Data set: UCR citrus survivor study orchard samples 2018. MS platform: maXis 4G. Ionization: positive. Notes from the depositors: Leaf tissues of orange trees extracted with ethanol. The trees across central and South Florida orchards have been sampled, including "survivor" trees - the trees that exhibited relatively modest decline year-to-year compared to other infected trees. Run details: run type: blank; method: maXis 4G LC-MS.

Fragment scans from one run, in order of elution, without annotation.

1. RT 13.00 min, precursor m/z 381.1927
mass_to_charge = [121.0662, 123.0417, 137.0578, 163.0752, 177.0834, 193.0631, 193.0871, 209.0788, 213.1724, 223.0908, 253.1011, 257.0874, 258.0831, 313.1455, 379.1453, 379.1892, 379.2780, 381.1936]
h = [1512, 2474, 1855, 2646, 1546, 1649, 3918, 2612, 1546, 1787, 2027, 2096, 2749, 8485, 2474, 4741, 3264, 9999]

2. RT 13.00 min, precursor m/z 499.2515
mass_to_charge = [123.0406, 192.9522, 197.0683, 206.1550, 211.0965, 235.1401, 237.1080, 239.1267, 259.1004, 271.1189, 293.1389, 295.1569, 309.1628, 496.2673, 496.3479, 497.2334, 497.2756, 499.2536]
h = [5288, 1999, 2905, 2095, 4284, 2951, 3903, 2285, 2715, 2475, 2142, 2095, 3142, 2095, 1999, 9999, 4904, 8095]

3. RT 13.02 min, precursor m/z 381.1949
mass_to_charge = [121.0681, 123.0452, 163.0748, 177.0936, 193.0852, 199.0734, 213.0628, 223.0968, 245.0790, 257.0844, 271.0967, 313.1432, 314.1429, 319.1482, 338.3350, 379.1724, 379.2455, 381.1941]
h = [1426, 2375, 1354, 1116, 1710, 1354, 1188, 1733, 1662, 2802, 2137, 9999, 1092, 1306, 1876, 3374, 1996, 6244]

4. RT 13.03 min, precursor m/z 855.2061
mass_to_charge = [149.0464, 224.0672, 225.0433, 266.9984, 281.0491, 285.0083, 299.0637, 343.0150, 355.0737, 356.0679, 357.0682, 371.1029, 372.1013, 373.0931, 375.0939, 445.1169, 447.1211, 855.2089]
h = [257, 270, 439, 361, 314, 543, 636, 262, 587, 353, 239, 600, 550, 605, 252, 369, 283, 9999]

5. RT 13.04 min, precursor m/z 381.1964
mass_to_charge = [121.0625, 123.0397, 125.0205, 137.0578, 139.1149, 201.0551, 277.1393, 293.1143, 295.1438, 311.1529, 313.1429, 321.1253, 321.1614, 342.1295, 363.1394, 379.1716, 379.2072, 381.1984]
h = [1278, 1363, 1136, 1278, 1080, 1477, 1449, 1335, 1648, 1108, 9999, 1307, 1136, 1108, 1562, 1847, 1363, 6420]

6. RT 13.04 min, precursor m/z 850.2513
mass_to_charge = [167.0558, 207.0350, 223.0647, 225.0417, 239.0946, 281.0502, 285.0097, 299.0627, 341.0242, 355.0703, 356.0697, 359.0346, 371.1029, 372.1001, 429.0938, 445.1217, 446.1190, 447.1133]
h = [1636, 1493, 2419, 1720, 2514, 3308, 2978, 3383, 1692, 6454, 2968, 2751, 9999, 2666, 1891, 4536, 1493, 2079]

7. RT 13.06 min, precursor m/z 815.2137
mass_to_charge = [147.0663, 149.0441, 221.0828, 225.0431, 239.0946, 281.0494, 283.0519, 285.0090, 295.1049, 299.0620, 300.0645, 355.0695, 356.0691, 357.0650, 359.0302, 415.0364, 429.0903, 503.1128]
h = [1669, 2047, 2113, 2793, 5151, 3681, 1501, 2580, 1479, 8622, 2280, 9999, 3881, 4248, 2881, 2480, 2058, 2724]

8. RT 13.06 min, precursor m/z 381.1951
mass_to_charge = [80.9404, 137.0571, 149.0569, 165.0568, 182.8748, 209.0778, 215.0703, 228.0661, 237.2998, 253.1053, 255.1161, 257.0802, 265.1115, 313.1444, 314.1567, 379.1784, 379.2012, 381.1912]
h = [1737, 2278, 1660, 1969, 2124, 2201, 2510, 2433, 1815, 3630, 2817, 2394, 1892, 9999, 3088, 4130, 3474, 6835]

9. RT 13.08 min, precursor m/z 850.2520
mass_to_charge = [207.0342, 223.0655, 225.0485, 267.0019, 281.0508, 285.0092, 286.0102, 299.0630, 341.0217, 355.0691, 356.0695, 359.0322, 371.1017, 372.1073, 429.0863, 445.1228, 446.1238, 503.1059]
h = [1587, 3855, 1645, 2678, 2878, 2339, 1587, 5488, 1692, 9613, 1798, 1739, 9999, 2866, 4606, 7275, 1422, 1645]

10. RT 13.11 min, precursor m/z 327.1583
mass_to_charge = [137.0546, 155.0836, 183.0777, 197.0745, 203.0311, 211.0775, 213.0557, 229.0488, 239.0679, 240.0735, 241.0491, 253.0855, 255.0658, 259.0913, 271.0987, 285.1162, 297.1117, 327.1618]
h = [495, 541, 663, 586, 754, 495, 838, 815, 1356, 632, 1599, 670, 944, 541, 1782, 1150, 1387, 9999]

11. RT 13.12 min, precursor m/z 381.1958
mass_to_charge = [123.0419, 137.0558, 177.0933, 179.0659, 195.1013, 233.1566, 237.1067, 253.1060, 256.1279, 257.0809, 267.1194, 271.0933, 295.1563, 313.1414, 314.1465, 379.1740, 379.2095, 379.2460]
h = [3761, 3982, 2168, 3761, 2168, 2213, 2654, 3318, 1991, 4468, 2302, 2654, 2302, 9999, 5886, 4113, 2877, 2257]

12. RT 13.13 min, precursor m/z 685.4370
mass_to_charge = [138.0729, 175.1145, 181.0827, 181.1248, 196.1027, 244.8528, 293.1223, 349.1508, 354.1694, 355.1946, 369.1946, 373.2276, 559.4879, 560.4568, 561.4953, 562.4893, 683.3274, 685.4363]
h = [764, 701, 923, 669, 812, 669, 812, 732, 812, 923, 685, 796, 1322, 716, 1576, 812, 828, 9999]

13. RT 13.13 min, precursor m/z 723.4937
mass_to_charge = [123.0420, 123.1142, 135.1176, 148.9969, 237.1061, 311.1322, 367.1647, 576.5009, 595.4716, 596.4761, 597.4811, 597.4974, 601.5197, 685.4348, 686.4429, 720.4575, 721.4835, 723.5000]
h = [2702, 2243, 2297, 8944, 2054, 1271, 1405, 2378, 6782, 1514, 1972, 2378, 2297, 9999, 3703, 1297, 1676, 9296]

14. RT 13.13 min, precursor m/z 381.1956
mass_to_charge = [121.0634, 123.0414, 137.0622, 153.0593, 195.1021, 209.0794, 243.1175, 257.0776, 259.0919, 263.1622, 265.1055, 266.8992, 270.1307, 275.1740, 313.1462, 319.1320, 379.1727, 379.2428]
h = [2010, 4918, 4179, 4020, 2381, 5289, 3545, 7775, 3438, 2116, 2434, 2010, 2169, 1905, 8252, 2592, 9999, 2169]

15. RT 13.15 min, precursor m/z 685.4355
mass_to_charge = [116.0085, 125.0950, 211.0925, 225.0406, 235.1216, 251.1225, 271.1147, 281.1009, 311.1482, 327.1411, 341.1667, 350.0516, 353.1537, 363.0974, 487.3106, 561.4818, 683.2348, 685.4351]
h = [589, 563, 680, 602, 1008, 654, 628, 576, 890, 641, 1060, 641, 615, 602, 641, 942, 576, 9999]

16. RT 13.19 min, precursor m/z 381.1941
mass_to_charge = [188.1245, 193.0859, 197.0701, 211.0941, 219.0594, 221.1525, 223.0897, 230.0504, 251.0862, 257.0790, 264.1692, 267.1230, 271.1011, 313.1423, 314.1474, 379.1756, 379.2776, 381.1915]
h = [1830, 2317, 2195, 3088, 1870, 1992, 2966, 1748, 2317, 2154, 1950, 1788, 3049, 8578, 3332, 6176, 3576, 9999]

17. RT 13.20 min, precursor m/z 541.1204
mass_to_charge = [123.0451, 123.1208, 150.0680, 155.0253, 163.0699, 179.0694, 180.1088, 195.0659, 266.2891, 281.0847, 282.2784, 284.2905, 293.1356, 295.1092, 301.0622, 521.1381, 539.2810, 541.1211]
h = [548, 585, 536, 524, 779, 731, 658, 633, 524, 938, 572, 536, 511, 524, 731, 560, 1620, 9999]

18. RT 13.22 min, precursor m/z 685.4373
mass_to_charge = [85.0721, 97.0682, 137.0558, 196.0766, 209.0765, 244.0492, 253.1032, 317.0982, 349.2012, 352.0782, 369.1920, 379.2523, 475.4340, 561.4999, 682.3337, 683.3853, 683.6273, 685.4301]
h = [1610, 1653, 2627, 1653, 2627, 1949, 2076, 1653, 1737, 1653, 1822, 1737, 1864, 1653, 1653, 2585, 1907, 9999]

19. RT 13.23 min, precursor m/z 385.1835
mass_to_charge = [79.9669, 123.0428, 139.0755, 141.0506, 169.0856, 177.0910, 181.0494, 181.0862, 197.0834, 237.1066, 251.1281, 309.1257, 311.1459, 347.1496, 383.1688, 383.2043, 383.2569, 385.1832]
h = [1053, 6630, 1158, 973, 973, 2315, 973, 1316, 1578, 1921, 1105, 1131, 3474, 1158, 4499, 8393, 1894, 9999]

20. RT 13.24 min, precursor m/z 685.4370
mass_to_charge = [123.0449, 181.0847, 220.1376, 309.1309, 325.2106, 339.1477, 341.1657, 342.3263, 348.1819, 366.1476, 445.2308, 453.2818, 562.4805, 681.5300, 683.3147, 683.3701, 683.6285, 685.4428]
h = [1537, 975, 975, 1024, 1000, 1293, 1415, 1048, 1024, 1415, 1000, 1146, 975, 1171, 1781, 1390, 1195, 9999]

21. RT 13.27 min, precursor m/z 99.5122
mass_to_charge = [78.9995, 83.9974, 88.0031, 89.0026, 97.0091, 98.0099]
h = [1190, 1138, 7934, 2301, 9999, 2010]

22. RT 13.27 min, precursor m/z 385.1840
mass_to_charge = [111.0800, 113.0973, 121.0659, 123.0415, 123.0859, 137.0606, 165.0522, 181.0822, 197.0812, 237.1095, 243.1741, 253.1081, 255.1250, 295.1638, 345.2503, 383.1642, 383.2177, 385.1861]
h = [1138, 1108, 1108, 6347, 1108, 2365, 1138, 1348, 2365, 1677, 2036, 2455, 5239, 1647, 1677, 9521, 2844, 9999]

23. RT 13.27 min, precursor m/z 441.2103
mass_to_charge = [113.0590, 115.0739, 137.0582, 180.0710, 181.0875, 197.0772, 235.1362, 237.1088, 265.2576, 299.2137, 309.1418, 309.1722, 311.1472, 357.1546, 383.1814, 439.2279, 439.2983, 441.2112]
h = [1379, 1379, 4069, 1483, 1448, 1413, 2103, 1827, 1413, 1483, 1897, 1413, 4448, 1621, 1379, 6928, 1621, 9999]

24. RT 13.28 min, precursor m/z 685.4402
mass_to_charge = [76.9323, 120.0924, 197.0734, 207.0635, 211.0232, 213.0554, 254.1037, 265.1425, 297.2378, 312.1569, 337.1523, 383.1642, 389.1225, 561.4900, 643.5836, 683.3731, 683.4375, 685.4362]
h = [1338, 1187, 1717, 1061, 1010, 1136, 959, 985, 1086, 1843, 959, 1136, 1010, 1590, 1010, 1869, 1642, 9999]

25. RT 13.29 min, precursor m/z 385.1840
mass_to_charge = [83.0092, 97.0677, 121.0612, 123.0411, 137.0574, 169.0481, 193.0842, 195.1000, 197.0828, 237.1160, 239.0856, 243.1684, 253.1127, 255.1236, 383.1732, 383.1974, 383.2332, 385.1892]
h = [1494, 2099, 2597, 1672, 3950, 2099, 1815, 1531, 3808, 1566, 1601, 1743, 1780, 5693, 6157, 7011, 2527, 9999]

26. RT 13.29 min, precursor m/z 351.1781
mass_to_charge = [110.0704, 123.0451, 124.0136, 145.0222, 151.0733, 159.0324, 195.1084, 205.0827, 223.0940, 237.1118, 249.1399, 251.1290, 277.1416, 293.1694, 320.0668, 349.1397, 349.1937, 351.1748]
h = [1455, 2181, 1564, 1527, 1490, 1672, 1564, 1672, 2583, 1200, 2328, 1455, 1308, 1418, 1273, 9999, 3928, 9452]

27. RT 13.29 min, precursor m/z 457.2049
mass_to_charge = [101.0589, 115.9691, 121.0633, 123.0431, 137.0592, 148.0780, 163.0761, 181.0847, 225.0752, 229.0882, 269.1370, 271.1305, 309.1285, 325.1663, 341.1874, 455.1957, 455.2515, 457.2050]
h = [3972, 2196, 2009, 9999, 7289, 1728, 1822, 2430, 1728, 3457, 2009, 2149, 1822, 2710, 1963, 3178, 5048, 5512]

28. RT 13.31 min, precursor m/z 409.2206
mass_to_charge = [125.0220, 163.1097, 181.0783, 195.0987, 223.0990, 235.1260, 237.1086, 277.1492, 283.0266, 294.1230, 323.1577, 337.1343, 349.1604, 351.1819, 407.2025, 407.2429, 407.3249, 409.2209]
h = [1621, 1487, 1487, 2230, 1385, 1791, 2027, 1791, 1418, 1621, 1588, 1621, 2433, 1655, 2737, 4189, 2668, 9999]

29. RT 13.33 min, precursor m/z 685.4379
mass_to_charge = [123.0392, 124.9945, 169.0867, 221.1605, 223.0912, 225.0510, 226.8625, 253.1413, 312.1530, 333.2805, 385.1752, 401.1631, 539.1607, 559.4671, 561.4882, 682.4090, 683.3385, 685.4382]
h = [994, 627, 627, 657, 1101, 627, 749, 765, 596, 718, 841, 642, 612, 795, 917, 810, 1086, 9999]

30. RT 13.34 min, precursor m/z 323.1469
mass_to_charge = [155.0844, 163.1512, 167.1056, 191.0676, 209.0794, 235.1283, 239.0692, 241.0464, 261.1022, 261.8964, 263.1239, 265.1096, 279.9044, 281.0802, 297.1119, 321.1343, 321.1680, 323.1466]
h = [961, 1119, 944, 1573, 1363, 1748, 1626, 1905, 1258, 1765, 1276, 997, 979, 2500, 1556, 1119, 944, 9999]

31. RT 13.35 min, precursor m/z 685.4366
mass_to_charge = [95.0096, 95.0868, 137.0542, 163.0641, 221.1131, 255.0016, 267.1495, 282.2785, 283.1215, 289.7894, 309.1325, 337.2766, 349.2264, 373.1510, 403.2486, 561.4829, 683.3330, 685.4380]
h = [1866, 2583, 3396, 2009, 3061, 1770, 2106, 1722, 2345, 1770, 1817, 1817, 1817, 1817, 3110, 3874, 2488, 9999]

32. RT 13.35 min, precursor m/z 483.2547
mass_to_charge = [80.9449, 101.0673, 123.0431, 153.0558, 165.0544, 181.0816, 189.0145, 195.0997, 203.0465, 227.0983, 235.1263, 237.1093, 251.1249, 252.1393, 311.1493, 481.1873, 481.2419, 483.2538]
h = [2198, 1424, 3715, 2106, 1485, 1424, 1672, 2259, 1332, 1548, 1455, 1300, 1672, 1578, 1517, 2043, 8793, 9999]

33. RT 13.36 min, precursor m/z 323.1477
mass_to_charge = [155.0849, 192.8120, 207.2090, 221.1093, 233.9051, 237.1057, 239.0695, 241.0495, 245.9942, 252.1366, 263.1222, 266.1143, 279.9031, 280.0260, 281.0789, 311.1475, 321.1648, 323.1473]
h = [480, 456, 504, 456, 708, 684, 960, 1116, 444, 588, 468, 492, 684, 456, 2341, 492, 852, 9999]

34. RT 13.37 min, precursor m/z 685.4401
mass_to_charge = [119.1272, 145.0287, 191.0703, 226.0731, 239.1256, 242.2118, 265.1408, 292.1651, 341.0342, 367.1761, 426.2257, 429.0879, 498.8979, 559.4675, 560.4577, 683.3134, 683.5948, 685.4445]
h = [1765, 1765, 2196, 1726, 1804, 1490, 1765, 1804, 2040, 1726, 1568, 2627, 1804, 2470, 1568, 3999, 1765, 9999]

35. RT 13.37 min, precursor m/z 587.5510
mass_to_charge = [181.0811, 193.0880, 197.0804, 197.1250, 216.9108, 239.1623, 267.1170, 313.0771, 345.1547, 345.2408, 369.1968, 381.1936, 584.2842, 585.2933, 585.3328, 585.4466, 585.5203, 587.5530]
h = [1117, 694, 897, 745, 710, 778, 1015, 778, 710, 1319, 710, 778, 727, 897, 897, 710, 745, 9999]

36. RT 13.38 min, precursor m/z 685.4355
mass_to_charge = [150.1070, 165.9841, 179.0672, 181.0811, 193.0978, 206.0350, 263.2309, 303.0227, 303.1248, 323.1463, 351.1248, 365.1118, 371.1643, 408.2682, 561.0016, 683.3496, 683.5757, 685.4420]
h = [1012, 941, 1459, 1224, 1129, 1365, 1412, 1294, 988, 1271, 988, 1035, 1529, 1177, 941, 2141, 1294, 9999]

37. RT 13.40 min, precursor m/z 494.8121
mass_to_charge = [123.0436, 137.0576, 165.0541, 181.0852, 195.0992, 233.7989, 235.0926, 251.0679, 252.0768, 266.0953, 307.1541, 336.8108, 379.8056, 381.8039, 471.7906, 489.8085, 493.2206, 493.2563]
h = [2795, 3261, 2500, 3518, 2925, 2541, 2966, 3008, 2457, 2416, 2754, 5507, 3474, 3178, 2668, 9999, 3518, 3305]

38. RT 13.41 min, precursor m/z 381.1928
mass_to_charge = [123.0410, 137.0569, 179.0691, 193.0779, 195.0964, 196.1010, 207.1485, 209.0786, 237.1127, 255.1254, 257.0864, 293.1726, 295.1505, 313.1462, 379.1701, 379.2171, 379.2843, 381.1879]
h = [2362, 2417, 1629, 2325, 1337, 1263, 1099, 1300, 1245, 1666, 1318, 1190, 1300, 9999, 2362, 2435, 1556, 7602]

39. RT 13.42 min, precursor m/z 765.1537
mass_to_charge = [133.1003, 194.9959, 209.0798, 223.0671, 263.2439, 267.0020, 288.0044, 293.1599, 299.0565, 373.1005, 420.1766, 429.0934, 579.0218, 761.4052, 761.9688, 763.3698, 763.4905, 765.1561]
h = [722, 1097, 806, 1333, 611, 1291, 695, 1055, 653, 666, 695, 653, 680, 1180, 722, 680, 709, 9999]

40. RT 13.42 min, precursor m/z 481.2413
mass_to_charge = [123.0418, 137.0584, 147.0130, 177.0881, 179.1032, 181.0844, 193.1277, 197.0755, 223.0969, 237.1104, 251.0764, 277.1442, 295.1240, 349.1660, 365.1588, 479.2552, 479.2990, 481.2417]
h = [2925, 2110, 1666, 1666, 2037, 3147, 2629, 2444, 2407, 3332, 5961, 2074, 1815, 3037, 1741, 6518, 1741, 9999]

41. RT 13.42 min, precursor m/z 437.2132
mass_to_charge = [81.0722, 115.9648, 121.0641, 123.0423, 139.0723, 165.0493, 213.0925, 279.1579, 296.1431, 297.1333, 307.1354, 319.2212, 393.9669, 423.0605, 435.1996, 435.2343, 435.2749, 435.3123]
h = [5168, 3416, 5584, 9999, 4167, 3500, 3834, 4085, 3583, 3999, 3500, 4250, 3583, 3834, 7331, 5918, 4167, 4666]

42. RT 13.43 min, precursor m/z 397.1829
mass_to_charge = [80.9502, 123.0163, 123.0405, 137.0573, 152.0466, 154.0634, 191.0679, 195.1017, 195.1339, 198.0554, 207.1018, 209.0787, 223.0957, 267.0844, 267.1305, 395.1703, 395.2096, 397.1869]
h = [1811, 1377, 2065, 4238, 1775, 2029, 1848, 2573, 1594, 1594, 1522, 2102, 3296, 1992, 1920, 8876, 5834, 9999]

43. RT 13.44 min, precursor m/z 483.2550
mass_to_charge = [117.9613, 122.9011, 149.1312, 163.0370, 177.0903, 207.1361, 221.1104, 235.0901, 235.1263, 253.1374, 261.1105, 270.0889, 291.1532, 295.1402, 338.1248, 341.1524, 424.2419, 481.2373]
h = [2101, 1781, 1826, 1918, 1918, 2602, 3925, 2649, 2693, 2739, 3152, 1872, 1872, 2282, 1872, 2693, 1826, 9999]

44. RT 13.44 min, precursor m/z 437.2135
mass_to_charge = [83.0127, 121.0633, 123.0424, 149.0558, 153.0772, 153.1246, 155.0120, 179.1013, 193.1011, 193.1282, 207.1013, 209.0811, 237.1056, 249.1145, 388.8023, 435.2067, 435.2377, 435.3073]
h = [3854, 5082, 6641, 5247, 3116, 3771, 4428, 3771, 3033, 3854, 3444, 7133, 4917, 4098, 3854, 9999, 5574, 4917]

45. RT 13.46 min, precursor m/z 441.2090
mass_to_charge = [123.0391, 137.0563, 149.1304, 154.0653, 163.0696, 170.1199, 177.0907, 179.1074, 193.0823, 209.0758, 251.1208, 255.1147, 267.1239, 353.1415, 367.1710, 372.1925, 439.1970, 439.2289]
h = [5815, 3049, 2269, 2198, 1844, 1595, 5214, 2375, 1489, 2234, 1915, 3086, 1525, 1631, 3086, 1772, 9999, 5532]

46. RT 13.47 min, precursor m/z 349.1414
mass_to_charge = [150.0656, 155.0641, 169.0490, 179.0278, 199.1222, 203.1087, 211.0977, 233.1094, 243.1062, 246.0859, 289.1682, 291.1223, 291.1540, 306.9078, 347.1729, 347.2304, 347.2580, 349.1437]
h = [506, 520, 548, 591, 548, 548, 900, 520, 605, 520, 506, 1434, 661, 647, 1898, 773, 759, 9999]

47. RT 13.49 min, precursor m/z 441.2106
mass_to_charge = [123.0401, 137.0560, 164.0788, 181.0847, 197.0768, 209.0780, 211.0971, 237.1080, 251.1302, 253.1068, 293.1343, 309.1630, 362.3679, 367.1713, 403.1811, 439.1976, 439.2300, 441.2123]
h = [4592, 1760, 1608, 2832, 2397, 1071, 2168, 3086, 1352, 1786, 1454, 1377, 1301, 2066, 1709, 2551, 5102, 9999]

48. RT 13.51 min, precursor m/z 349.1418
mass_to_charge = [138.0305, 162.9148, 165.0531, 167.0745, 179.1057, 183.0629, 191.0296, 193.0846, 245.0822, 249.1525, 251.0935, 261.1881, 287.1649, 291.1368, 293.1350, 305.9843, 347.2583, 349.1440]
h = [729, 729, 729, 889, 638, 774, 911, 797, 615, 843, 911, 1777, 615, 1161, 2483, 843, 1321, 9999]

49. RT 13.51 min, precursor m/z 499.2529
mass_to_charge = [123.0414, 136.0544, 137.0575, 165.0569, 177.0884, 179.0634, 181.0812, 193.0879, 197.0807, 209.0763, 237.1100, 253.1066, 293.1346, 309.1806, 497.2358, 497.3251, 497.3677, 499.2528]
h = [7821, 1976, 2500, 2339, 2741, 2741, 2741, 1976, 2339, 2097, 3305, 3064, 2097, 1936, 6655, 2258, 2541, 9999]

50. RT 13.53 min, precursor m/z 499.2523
mass_to_charge = [123.0423, 137.0606, 138.0586, 177.0888, 193.0833, 209.0793, 237.1172, 259.0916, 274.9654, 295.1567, 309.1649, 317.1765, 363.1758, 433.0215, 497.2407, 497.2697, 497.3905, 499.2530]
h = [2125, 1833, 1833, 1999, 1999, 3000, 1999, 1916, 2084, 3125, 3249, 2208, 2084, 1916, 9999, 8207, 2583, 7040]

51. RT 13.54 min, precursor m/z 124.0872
mass_to_charge = [116.9688, 124.0868]
h = [284, 9999]

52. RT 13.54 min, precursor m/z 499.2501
mass_to_charge = [95.0475, 123.0418, 137.0580, 179.0684, 179.1054, 181.0888, 197.0720, 239.1249, 265.1072, 267.1176, 280.8748, 295.1473, 307.1020, 311.1800, 376.1806, 497.2413, 497.2770, 499.2558]
h = [2081, 6064, 2398, 2851, 3530, 4931, 2942, 3891, 2761, 2624, 2081, 2307, 2171, 2444, 2126, 8505, 8100, 9999]

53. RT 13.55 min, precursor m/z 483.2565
mass_to_charge = [121.0606, 123.0462, 124.0471, 174.9904, 181.0828, 193.0788, 209.0810, 221.1202, 223.0931, 237.1109, 243.1731, 351.1827, 353.1965, 368.2072, 409.2183, 481.1958, 481.2628, 483.2605]
h = [1887, 2378, 2264, 1736, 2075, 2490, 2490, 1774, 3508, 2529, 1849, 2075, 3886, 1736, 1999, 3396, 6152, 9999]

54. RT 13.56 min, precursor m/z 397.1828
mass_to_charge = [90.9767, 122.0365, 123.0401, 137.0589, 147.8251, 209.0758, 235.0895, 237.1076, 267.1150, 281.9178, 286.9992, 323.1451, 351.1853, 366.3052, 395.0825, 395.1707, 395.2202, 397.1793]
h = [1578, 1504, 2180, 2406, 1954, 4023, 1730, 2142, 3083, 1542, 1730, 2142, 2218, 1654, 1766, 3344, 6840, 9999]

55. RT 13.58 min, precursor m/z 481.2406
mass_to_charge = [109.1013, 123.0435, 181.0843, 250.1565, 251.0261, 251.0695, 251.1298, 253.1098, 265.1513, 269.0835, 283.8835, 284.8110, 295.1486, 363.1866, 478.2798, 479.2579, 479.3305, 481.2413]
h = [2314, 2066, 1653, 2066, 2231, 7602, 2438, 2893, 1694, 1983, 1611, 1736, 2438, 2314, 5288, 7480, 2438, 9999]

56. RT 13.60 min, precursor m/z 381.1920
mass_to_charge = [123.0390, 151.0410, 179.0665, 179.0987, 209.0822, 215.0308, 237.1047, 257.0790, 265.1387, 281.1380, 309.1269, 313.1433, 319.2297, 323.1490, 379.1729, 379.2110, 379.2537, 381.1907]
h = [3408, 2046, 3296, 1742, 2046, 2197, 1894, 3069, 1704, 1817, 2084, 4545, 1704, 3105, 2842, 3940, 3559, 9999]

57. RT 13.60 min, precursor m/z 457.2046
mass_to_charge = [82.9465, 123.0415, 137.0623, 183.0619, 221.1140, 251.1220, 254.8936, 257.0443, 265.1080, 268.1223, 271.1078, 291.0902, 315.1213, 325.1685, 455.1819, 455.2272, 455.3187, 457.2081]
h = [1964, 5805, 1830, 2500, 2634, 2903, 1920, 2009, 1830, 3347, 1875, 2142, 2142, 2722, 6069, 9999, 2232, 6694]

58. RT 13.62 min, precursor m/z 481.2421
mass_to_charge = [90.9807, 123.0412, 181.0842, 219.1098, 234.0848, 240.8520, 251.0692, 255.1126, 269.0754, 285.8007, 293.1718, 309.1297, 352.1405, 386.2914, 479.2238, 479.2578, 479.3323, 481.2420]
h = [2221, 3332, 3447, 1686, 1915, 1609, 9999, 2184, 1723, 1609, 2298, 1954, 1763, 1609, 4711, 2566, 2184, 7240]

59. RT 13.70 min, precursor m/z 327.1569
mass_to_charge = [90.9751, 123.0421, 137.0561, 155.0854, 158.9618, 178.0755, 181.0853, 193.0913, 211.0770, 239.0719, 241.0508, 271.0968, 285.1156, 297.1095, 311.1245, 325.1304, 325.1621, 327.1605]
h = [677, 537, 869, 551, 458, 484, 697, 464, 544, 1387, 703, 2335, 1121, 1406, 610, 597, 1711, 9999]

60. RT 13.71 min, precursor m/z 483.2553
mass_to_charge = [149.0213, 162.9952, 181.0834, 193.0804, 213.0531, 223.0964, 244.1716, 255.2323, 299.1508, 309.1657, 368.1387, 380.6598, 407.2016, 417.2511, 423.2352, 450.2540, 481.1938, 481.2477]
h = [1605, 1371, 1940, 2140, 1405, 2040, 1639, 1505, 2007, 2944, 1438, 1472, 1805, 1672, 1805, 1305, 1605, 9999]

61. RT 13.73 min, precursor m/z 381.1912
mass_to_charge = [80.0220, 123.0412, 126.9580, 137.0559, 193.1269, 197.0782, 209.0791, 210.0505, 218.9699, 223.0993, 271.0977, 313.1075, 313.1492, 314.1343, 379.1467, 379.1902, 379.2513, 381.1872]
h = [2578, 7646, 1900, 4570, 1855, 4797, 2353, 1900, 1991, 2036, 4343, 1855, 9320, 1810, 2171, 5746, 4162, 9999]

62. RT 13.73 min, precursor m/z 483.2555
mass_to_charge = [123.0392, 137.0558, 169.0499, 177.0928, 181.0874, 195.1026, 197.0774, 221.0801, 235.1293, 253.0696, 265.1722, 323.1059, 413.1812, 423.2278, 480.2266, 480.2577, 481.2643, 483.2556]
h = [2856, 3781, 3066, 2185, 3025, 1932, 3152, 1975, 3066, 2395, 2226, 2016, 2395, 2269, 2688, 2353, 7900, 9999]

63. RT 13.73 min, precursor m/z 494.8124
mass_to_charge = [100.0327, 123.0404, 139.0754, 179.0665, 209.0782, 251.1214, 265.0837, 265.7917, 274.8004, 319.7947, 381.8036, 435.1961, 471.7933, 489.8003, 492.2782, 493.1814, 493.2481, 493.3063]
h = [1637, 3274, 1527, 1782, 3308, 1927, 9999, 1709, 1490, 1564, 3708, 1564, 1527, 7817, 2036, 1964, 5053, 3344]

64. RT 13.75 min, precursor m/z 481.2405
mass_to_charge = [90.9766, 123.0378, 183.1054, 191.0701, 223.0875, 236.1402, 237.1088, 251.0683, 251.1333, 254.9374, 269.0793, 290.2093, 320.2002, 323.1460, 351.1775, 479.2264, 479.3232, 481.2382]
h = [1493, 2588, 1070, 1567, 1268, 1144, 1169, 5473, 1766, 1244, 1393, 1045, 1418, 1493, 1418, 4577, 1244, 9999]

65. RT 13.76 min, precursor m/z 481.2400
mass_to_charge = [107.9663, 123.0409, 132.9812, 179.1045, 181.0849, 191.0642, 193.0855, 207.0305, 229.0844, 237.1067, 251.0680, 269.0763, 309.1685, 421.2929, 479.2092, 479.2571, 479.3347, 481.2430]
h = [2340, 3235, 2297, 3064, 4978, 3064, 3022, 1958, 1872, 4170, 5063, 2340, 2170, 2085, 4809, 3618, 3022, 9999]

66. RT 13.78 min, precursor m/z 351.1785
mass_to_charge = [90.9792, 122.0570, 123.0476, 137.0560, 152.1154, 164.0806, 177.0785, 237.1116, 251.1247, 267.1264, 275.0096, 291.1180, 293.1383, 310.1843, 332.2036, 349.1400, 349.1848, 349.2536]
h = [1367, 2500, 2566, 1133, 1133, 1233, 1100, 2066, 1333, 1233, 1433, 2634, 3532, 1233, 1133, 9999, 6899, 1600]

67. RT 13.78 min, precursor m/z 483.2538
mass_to_charge = [97.0633, 123.0409, 139.0059, 160.0323, 181.0847, 237.1056, 239.0906, 251.1251, 261.1896, 282.2832, 292.1707, 293.1765, 295.1493, 322.0959, 393.1935, 410.1687, 481.2404, 483.2564]
h = [1864, 3086, 1492, 1966, 2203, 1763, 2272, 3288, 1831, 1661, 1526, 2304, 2474, 1457, 1457, 1831, 9999, 5795]

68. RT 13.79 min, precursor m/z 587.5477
mass_to_charge = [147.0081, 165.0904, 180.0762, 209.0793, 223.0933, 243.9277, 254.0521, 266.1507, 311.1445, 341.1586, 345.2353, 383.1834, 520.1356, 527.4415, 585.3012, 585.4481, 585.4765, 587.5524]
h = [1282, 1005, 1005, 1130, 1432, 1105, 1005, 1055, 1005, 1055, 1432, 954, 1105, 1130, 1206, 1256, 1457, 9999]

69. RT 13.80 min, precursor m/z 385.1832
mass_to_charge = [110.0326, 115.0775, 123.0422, 137.0592, 151.0726, 165.0508, 179.1079, 181.0866, 183.0639, 197.0781, 209.0772, 219.0977, 237.1086, 269.1472, 295.1509, 383.1678, 383.2092, 383.3127]
h = [2394, 2979, 7714, 8086, 2872, 2394, 2872, 4150, 7341, 3139, 3193, 3139, 4043, 3724, 2766, 9999, 8781, 4308]

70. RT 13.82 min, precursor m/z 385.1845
mass_to_charge = [121.0605, 123.0405, 125.0549, 137.0590, 138.0602, 153.0544, 179.1029, 183.0618, 202.9212, 251.9465, 255.1254, 267.1730, 295.1558, 309.1289, 345.2349, 383.1708, 383.2044, 385.1823]
h = [2165, 1339, 1272, 3906, 2031, 1138, 1406, 2009, 1071, 1094, 2344, 1138, 1562, 2142, 1517, 4821, 4687, 9999]

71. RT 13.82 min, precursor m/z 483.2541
mass_to_charge = [119.9546, 123.0412, 137.0562, 176.9915, 177.0908, 179.1069, 251.1246, 252.0752, 253.1363, 255.1286, 270.0805, 295.1537, 311.1524, 353.1480, 429.1735, 480.2419, 481.2458, 483.2596]
h = [1688, 2402, 3310, 1266, 2175, 1428, 1363, 1299, 1330, 1590, 1428, 1266, 1850, 1396, 1299, 2208, 9999, 7402]

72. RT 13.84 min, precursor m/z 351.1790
mass_to_charge = [123.0412, 139.0762, 177.0879, 181.0855, 182.0386, 182.1188, 183.0674, 201.0717, 221.0822, 223.0968, 225.0733, 233.1149, 235.0941, 265.1492, 293.1376, 349.1468, 349.2454, 351.1815]
h = [2174, 1305, 1645, 1739, 1366, 1118, 1615, 1118, 1645, 1677, 1118, 2236, 2702, 1398, 2578, 8695, 1770, 9999]

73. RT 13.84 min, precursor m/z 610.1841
mass_to_charge = [123.0392, 147.0616, 149.0465, 221.0871, 239.0958, 267.0027, 281.0513, 285.0110, 286.0070, 299.0645, 355.0721, 356.0705, 357.0721, 401.9875, 577.1300, 607.2656, 607.3127, 610.1820]
h = [1435, 1182, 977, 2123, 1315, 1677, 1761, 2219, 1351, 4343, 9999, 1592, 1339, 1544, 1074, 953, 1061, 2473]

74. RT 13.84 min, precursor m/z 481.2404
mass_to_charge = [121.0625, 123.0427, 175.0365, 207.0269, 235.1313, 239.1286, 251.0756, 253.0976, 291.1263, 295.1506, 326.1781, 349.1616, 351.1790, 353.1653, 421.2129, 437.1051, 479.2563, 479.2984]
h = [3035, 5381, 3519, 3240, 3173, 3102, 7243, 4346, 3035, 3656, 3448, 6480, 3586, 4208, 3035, 3310, 9999, 4208]
